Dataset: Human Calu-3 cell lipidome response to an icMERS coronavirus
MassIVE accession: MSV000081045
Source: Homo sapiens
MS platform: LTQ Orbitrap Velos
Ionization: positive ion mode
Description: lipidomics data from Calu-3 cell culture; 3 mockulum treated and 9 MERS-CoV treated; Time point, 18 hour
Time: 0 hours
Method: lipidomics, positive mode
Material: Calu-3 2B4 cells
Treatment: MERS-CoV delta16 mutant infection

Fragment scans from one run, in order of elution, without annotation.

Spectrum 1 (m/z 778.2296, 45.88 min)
strong (>30%): 183.9664 743.0915
medium (5-30%): 280.9485 373.0943 431.0718 447.2419 503.1365 505.2036 521.2182 610.4661 691.4678 718.5469 759.6135 760.6594

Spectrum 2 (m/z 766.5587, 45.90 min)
strong (>30%): 184.0735
medium (5-30%): 341.3052 625.5182
weak (<5%): 93.0699 95.0855 109.1012 117.0693 131.0855 145.1010 159.1181 201.1648 341.2508 403.2842 446.3383

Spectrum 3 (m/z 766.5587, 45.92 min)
strong (>30%): 625.5602
medium (5-30%): 184.0538 341.3286 403.4210 437.2530 748.6032 749.6339
weak (<5%): 267.2179 359.2836 364.3400 377.3771 543.5182 583.4675 707.6945

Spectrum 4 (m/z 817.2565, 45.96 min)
strong (>30%): 463.2880 743.3590 799.5641
medium (5-30%): 184.0175 283.0400 441.4410 461.3160 535.6335 632.6464 729.6543 757.7869 781.1112 783.1763 800.7778

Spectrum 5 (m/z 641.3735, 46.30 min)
strong (>30%): 194.9726 517.4413 623.6607 624.5453
medium (5-30%): 315.2519 469.4791 524.4744 583.5419 585.3964 597.4880 599.3821 605.6693 623.0177 629.7194

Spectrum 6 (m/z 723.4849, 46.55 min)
strong (>30%): 540.4747
medium (5-30%): 146.9819 664.4671
weak (<5%): 184.0736 362.2491 363.2490 500.4829 518.4927

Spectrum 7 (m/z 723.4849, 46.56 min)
strong (>30%): 664.5355
medium (5-30%): 540.5679
weak (<5%): 183.9711 362.2679 363.3353 665.4801 704.7571 705.5977

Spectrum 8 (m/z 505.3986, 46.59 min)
strong (>30%): 487.5384
medium (5-30%): 152.9804 165.2019 251.1270 253.2334 261.2588 349.3021 364.3532 445.3230 474.7151 477.3838 486.3464 488.2901 496.1612

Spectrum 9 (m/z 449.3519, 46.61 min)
strong (>30%): 85.0575 141.0103 142.0584 289.1483 290.1562 291.1502 309.1809 431.4155
medium (5-30%): 86.0513 99.0527 100.0699 143.1130 148.9482 308.2078

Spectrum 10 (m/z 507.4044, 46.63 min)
strong (>30%): 489.4485
medium (5-30%): 225.0677 409.4039 447.3908 449.4325 451.2568 471.4524 490.4656
weak (<5%): 433.4179 448.4609 450.1252 461.4904 465.3194 477.4805

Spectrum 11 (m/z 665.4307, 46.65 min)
strong (>30%): 497.2430 535.2972 591.3595 647.4224
medium (5-30%): 146.9823 149.0598 191.1056 217.0186 439.2042 479.2346 495.2651 540.4719 541.4793 553.3073

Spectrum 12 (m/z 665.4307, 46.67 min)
strong (>30%): 609.3953 647.4762
medium (5-30%): 591.4119
weak (<5%): 471.3958 541.5558 553.3450 648.5368

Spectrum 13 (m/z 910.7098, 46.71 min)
strong (>30%): 283.0085 650.8022 651.6314
medium (5-30%): 464.4612 627.8650 628.7203 648.6233 649.7230 726.7911 769.6304 826.7122 850.6884 851.7217 893.0552

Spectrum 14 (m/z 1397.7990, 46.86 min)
strong (>30%): 1250.7426 1397.8005
medium (5-30%): 550.1741 552.1888 696.2325 697.2357 722.5541 723.5577 884.6077 885.6096 886.6118 1234.7460 1249.7380 1251.7456

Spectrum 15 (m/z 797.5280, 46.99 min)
strong (>30%): 120.9661 184.0734 339.2895 340.2929 459.2480 460.2519
medium (5-30%): 195.0028 361.2718 362.2746
weak (<5%): 121.1012 265.2527 313.2742 441.2376 615.4982

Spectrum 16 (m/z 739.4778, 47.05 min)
strong (>30%): 184.0189 265.2260 303.3425 603.6520 680.5801 721.7062
medium (5-30%): 211.0523 321.2890 376.3123 401.3519 419.3221 475.3759 521.4666 679.5833

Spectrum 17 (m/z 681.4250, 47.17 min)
strong (>30%): 513.2401 537.2759 569.3022
medium (5-30%): 184.0735 439.2036 457.1781 479.2348 481.2135 495.2679 535.2974 591.3594 593.3387 625.3646 647.4227

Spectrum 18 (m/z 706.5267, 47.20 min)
strong (>30%): 184.0734
medium (5-30%): 185.0771 186.0779
weak (<5%): 706.5317

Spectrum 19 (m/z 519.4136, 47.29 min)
strong (>30%): 463.3429 501.6049
medium (5-30%): 363.3468 407.3778 419.4011 459.4550 475.4890 502.4371
weak (<5%): 279.2784 319.3782 385.4325 421.4575 473.5472 487.4330

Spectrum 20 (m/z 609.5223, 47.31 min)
strong (>30%): 281.2210 355.1248 591.5657 592.5083
medium (5-30%): 141.0884 221.1029 263.2964 310.9706 367.3794 369.4078 549.6586 551.5571 553.4051 590.7842

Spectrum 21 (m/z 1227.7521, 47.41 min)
strong (>30%): 741.8040 844.7473 897.6752 1065.7418 1209.9824
medium (5-30%): 1006.6931 1144.5663 1153.9806 1167.2699 1171.2266 1177.0123 1195.8898 1205.8105 1227.7573

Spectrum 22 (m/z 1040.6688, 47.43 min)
strong (>30%): 536.6329 1022.8032
medium (5-30%): 860.7126 878.8767 955.6091
weak (<5%): 518.6129 554.5906 698.8637 716.8535 730.6509 793.6968 855.7614 877.9366 1023.8686

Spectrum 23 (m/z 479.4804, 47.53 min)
strong (>30%): 109.0122 111.0326 123.0416 125.0356 137.0101 138.9944 151.0526 165.0810 179.0767 193.1055 443.4807 461.4586
medium (5-30%): 153.0056 191.1026

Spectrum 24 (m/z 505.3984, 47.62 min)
strong (>30%): 487.4724
medium (5-30%): 197.0584 247.1939 345.3763 379.4604 407.3367 431.4787 446.7376 447.8347 459.5210 463.4791 469.4590 473.4399 488.4915

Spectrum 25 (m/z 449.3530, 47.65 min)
strong (>30%): 141.0297 142.0164 148.9200 149.9231 150.9233 289.0819 290.1613 291.1249 308.1660 309.1422 431.3674
medium (5-30%): 85.0627 166.9521 337.3000

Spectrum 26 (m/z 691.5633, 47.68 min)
strong (>30%): 184.0734
medium (5-30%): 185.0771 186.0779
weak (<5%): 124.9999

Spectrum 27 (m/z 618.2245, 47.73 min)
strong (>30%): 599.6436 600.6092
medium (5-30%): 311.3474 519.6888 524.3677 557.6380 558.6920 559.5328 560.5555 562.5342 581.5336 583.5944 601.6427 609.2604

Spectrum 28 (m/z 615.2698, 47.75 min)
strong (>30%): 239.2268 597.6243 598.2816
medium (5-30%): 240.1985 241.2728 327.3426 328.3723 329.4025 339.9835 341.1134 342.0088 596.4981
weak (<5%): 555.5604 595.3824

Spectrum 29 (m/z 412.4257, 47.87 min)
strong (>30%): 300.3330 301.1481 377.3622 394.4235 395.3447
medium (5-30%): 123.1220 218.0360 284.1789 313.3610 342.3171 352.3645 353.3081 376.3224
weak (<5%): 384.3929

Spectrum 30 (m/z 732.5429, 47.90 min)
strong (>30%): 184.0138
medium (5-30%): 185.0043 185.9907
weak (<5%): 591.6536 714.7600
